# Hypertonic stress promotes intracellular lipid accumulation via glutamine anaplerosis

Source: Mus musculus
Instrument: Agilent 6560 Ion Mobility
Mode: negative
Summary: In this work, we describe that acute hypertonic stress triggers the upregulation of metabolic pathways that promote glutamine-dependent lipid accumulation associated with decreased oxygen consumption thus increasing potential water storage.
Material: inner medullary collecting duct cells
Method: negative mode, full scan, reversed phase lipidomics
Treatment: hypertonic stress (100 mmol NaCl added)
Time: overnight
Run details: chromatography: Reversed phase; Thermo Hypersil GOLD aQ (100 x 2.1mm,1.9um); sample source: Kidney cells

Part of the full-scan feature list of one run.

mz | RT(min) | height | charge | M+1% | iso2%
1658.153 | 13.41 | 1.2e4 | 1 | 108 | 66
638.537 | 13.41 | 1.0e4 | - | - | -
772.587 | 13.43 | 1.6e4 | 1 | 41 | -
129.019 | 13.43 | 8.7e3 | - | - | -
1473.121 | 13.43 | 8.6e3 | 1 | 87 | 52
176.998 | 13.43 | 8.4e3 | - | - | -
1488.105 | 13.43 | 8.4e3 | 1 | 50 | -
1675.171 | 13.45 | 2.0e4 | 1 | 99 | 58
635.597 | 13.45 | 1.2e4 | 1 | 45 | -
162.982 | 13.45 | 1.0e4 | - | - | -
173.045 | 13.45 | 9.7e3 | - | - | -
785.577 | 13.45 | 9.4e3 | - | - | -
1494.104 | 13.46 | 1.7e4 | 1 | 90 | -
827.619 | 13.46 | 1.5e4 | 1 | 53 | -
1238.040 | 13.46 | 9.4e3 | 1 | 89 | -
145.050 | 13.46 | 8.3e3 | - | - | -
106.675 | 13.48 | 8.8e3 | - | - | -
106.476 | 13.50 | 1.1e4 | - | - | -
1264.056 | 13.50 | 7.7e3 | 1 | 105 | -
1390.126 | 13.51 | 2.2e4 | 1 | 89 | 98
624.522 | 13.51 | 1.4e4 | 1 | 43 | -
1102.050 | 13.51 | 1.3e4 | 1 | 78 | 42
593.527 | 13.51 | 9.3e3 | - | - | -
834.755 | 13.53 | 1.8e4 | 1 | 63 | 26
1322.088 | 13.53 | 1.0e4 | - | - | -
1252.055 | 13.53 | 1.0e4 | 1 | 73 | -
1240.054 | 13.53 | 8.3e3 | 1 | 77 | -
860.771 | 13.55 | 2.3e4 | 1 | 65 | 38
1468.084 | 13.55 | 1.0e4 | 1 | 108 | -
1364.103 | 13.56 | 1.9e4 | 1 | 88 | -
1416.138 | 13.56 | 1.8e4 | 1 | 93 | 49
772.553 | 13.56 | 1.8e4 | 1 | 55 | -
1344.084 | 13.58 | 2.1e4 | 1 | 89 | 51
1485.109 | 13.58 | 1.9e4 | - | - | -
1110.036 | 13.58 | 1.4e4 | 1 | 84 | -
688.527 | 13.58 | 1.1e4 | - | - | -
1441.105 | 13.58 | 1.1e4 | 1 | 103 | 63
1515.092 | 13.60 | 1.2e4 | - | - | -
843.600 | 13.61 | 1.7e4 | - | - | -
622.526 | 13.61 | 8.8e3 | - | - | -
1321.083 | 13.63 | 2.0e4 | - | - | -
820.555 | 13.63 | 1.9e4 | - | - | -
957.568 | 13.63 | 1.4e4 | 1 | 61 | -
817.591 | 13.63 | 1.4e4 | - | - | -
1679.132 | 13.63 | 1.1e4 | 1 | 86 | -
1450.876 | 13.63 | 1.0e4 | 1 | 92 | -
853.638 | 13.65 | 1.4e4 | - | - | -
689.645 | 13.65 | 1.2e4 | - | - | -
1577.153 | 13.65 | 1.0e4 | - | - | -
692.662 | 13.65 | 9.5e3 | - | - | -
1567.125 | 13.66 | 1.4e4 | 1 | 73 | 49
844.552 | 13.66 | 1.3e4 | 1 | 63 | -
1642.182 | 13.66 | 1.3e4 | 1 | 90 | 59
1580.140 | 13.66 | 1.1e4 | - | - | -
601.029 | 13.66 | 7.9e3 | - | - | -
1578.108 | 13.68 | 1.7e4 | 1 | 95 | -
781.572 | 13.68 | 1.5e4 | - | - | -
1641.134 | 13.68 | 9.3e3 | - | - | -
1505.111 | 13.69 | 2.0e4 | - | - | -
1554.139 | 13.69 | 1.6e4 | 1 | 90 | 70
1588.174 | 13.69 | 1.2e4 | 1 | 84 | -
1572.159 | 13.71 | 1.5e4 | 1 | 89 | -
1479.099 | 13.71 | 1.3e4 | - | - | -
610.488 | 13.71 | 1.1e4 | - | - | -
1626.198 | 13.73 | 1.9e4 | 1 | 92 | -
836.546 | 13.73 | 1.8e4 | - | - | -
773.575 | 13.73 | 1.6e4 | - | - | -
226.996 | 13.73 | 8.8e3 | - | - | -
1600.175 | 13.74 | 2.5e4 | 1 | 98 | -
908.601 | 13.74 | 2.1e4 | 1 | 53 | -
1584.166 | 13.74 | 2.1e4 | 1 | 95 | -
1652.209 | 13.74 | 1.1e4 | 1 | 100 | -
291.007 | 13.74 | 8.5e3 | - | - | -
369.001 | 13.74 | 8.0e3 | - | - | -
924.594 | 13.76 | 2.1e4 | 1 | 62 | -
877.583 | 13.76 | 2.1e4 | 1 | 65 | -
823.566 | 13.76 | 1.4e4 | 1 | 72 | -
1582.146 | 13.76 | 9.6e3 | 1 | 78 | -
733.674 | 13.76 | 9.0e3 | - | - | -
709.040 | 13.76 | 8.4e3 | - | - | -
605.586 | 13.76 | 8.2e3 | - | - | -
515.019 | 13.76 | 8.1e3 | - | - | -
649.613 | 13.78 | 1.6e4 | 1 | 49 | -
779.695 | 13.78 | 1.0e4 | - | - | -
803.047 | 13.78 | 7.7e3 | - | - | -
837.605 | 13.79 | 1.1e4 | - | - | -
851.590 | 13.79 | 9.4e3 | - | - | -
1119.751 | 13.79 | 8.8e3 | - | - | -
1165.757 | 13.81 | 2.1e4 | 1 | 70 | -
1434.104 | 13.81 | 9.8e3 | - | - | -
745.613 | 13.81 | 9.3e3 | - | - | -
826.591 | 13.83 | 2.4e4 | - | - | -
1516.101 | 13.83 | 2.4e4 | 1 | 95 | -
1191.773 | 13.83 | 1.1e4 | - | - | -
1459.117 | 13.83 | 1.0e4 | - | - | -
906.617 | 13.83 | 9.7e3 | - | - | -
1424.048 | 13.83 | 9.4e3 | 1 | 92 | -
903.597 | 13.84 | 2.0e4 | 1 | 63 | -
852.611 | 13.84 | 1.3e4 | - | - | -
779.705 | 13.84 | 1.0e4 | - | - | -
